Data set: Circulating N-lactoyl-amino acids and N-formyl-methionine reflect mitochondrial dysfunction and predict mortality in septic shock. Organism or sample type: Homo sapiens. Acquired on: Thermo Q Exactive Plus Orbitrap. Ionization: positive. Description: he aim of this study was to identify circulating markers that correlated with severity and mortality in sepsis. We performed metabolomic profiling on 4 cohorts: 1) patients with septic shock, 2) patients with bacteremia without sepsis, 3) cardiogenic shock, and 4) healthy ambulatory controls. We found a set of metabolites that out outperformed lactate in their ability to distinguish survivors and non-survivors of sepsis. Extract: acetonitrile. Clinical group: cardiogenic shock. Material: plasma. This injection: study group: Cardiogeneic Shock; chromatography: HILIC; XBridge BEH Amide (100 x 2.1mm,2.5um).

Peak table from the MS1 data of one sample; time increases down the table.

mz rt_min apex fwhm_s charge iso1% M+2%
481.429 6.10 3.5e5 15 - - -
481.915 6.10 3.3e5 13 - - -
955.904 6.10 2.9e5 16 - - -
469.935 6.10 2.2e5 21 - - -
648.891 6.10 1.8e5 7 - - -
436.963 6.10 1.4e5 13 - - -
182.115 6.12 1.3e6 6 - - -
130.958 6.12 9.1e5 34 - - -
548.079 6.12 5.9e5 5 - - -
821.420 6.12 3.8e5 14 - - -
106.972 6.12 3.3e5 36 - - -
104.977 6.12 3.0e5 29 - - -
346.122 6.12 2.6e5 6 - - -
850.943 6.12 2.3e5 14 - - -
844.880 6.12 2.0e5 10 - - -
730.894 6.12 1.9e5 11 - - -
264.119 6.14 1.5e6 6 - - -
128.958 6.14 8.3e5 34 - - -
104.980 6.14 7.2e5 7 - - -
105.005 6.14 5.1e5 16 - - -
602.922 6.14 4.8e5 23 - - -
439.925 6.14 4.7e5 13 - - -
862.422 6.14 3.4e5 14 - - -
187.012 6.14 3.0e5 20 - - -
105.042 6.14 2.6e5 23 - - -
985.427 6.14 2.0e5 16 - - -
253.974 6.14 1.8e5 10 - - -
377.946 6.14 1.8e5 16 - - -
685.935 6.16 1.8e6 20 - - -
603.931 6.16 1.6e6 17 - - -
498.469 6.16 1.5e6 10 - - -
270.977 6.16 1.3e6 32 - - -
551.451 6.16 9.9e5 18 - - -
633.454 6.16 9.7e5 14 - - -
972.945 6.16 9.5e5 8 - - -
674.456 6.16 9.2e5 8 - - -
592.452 6.16 9.0e5 21 - - -
351.024 6.16 8.8e5 31 - - -
645.937 6.16 8.8e5 14 - - -
656.913 6.16 8.7e5 17 - - -
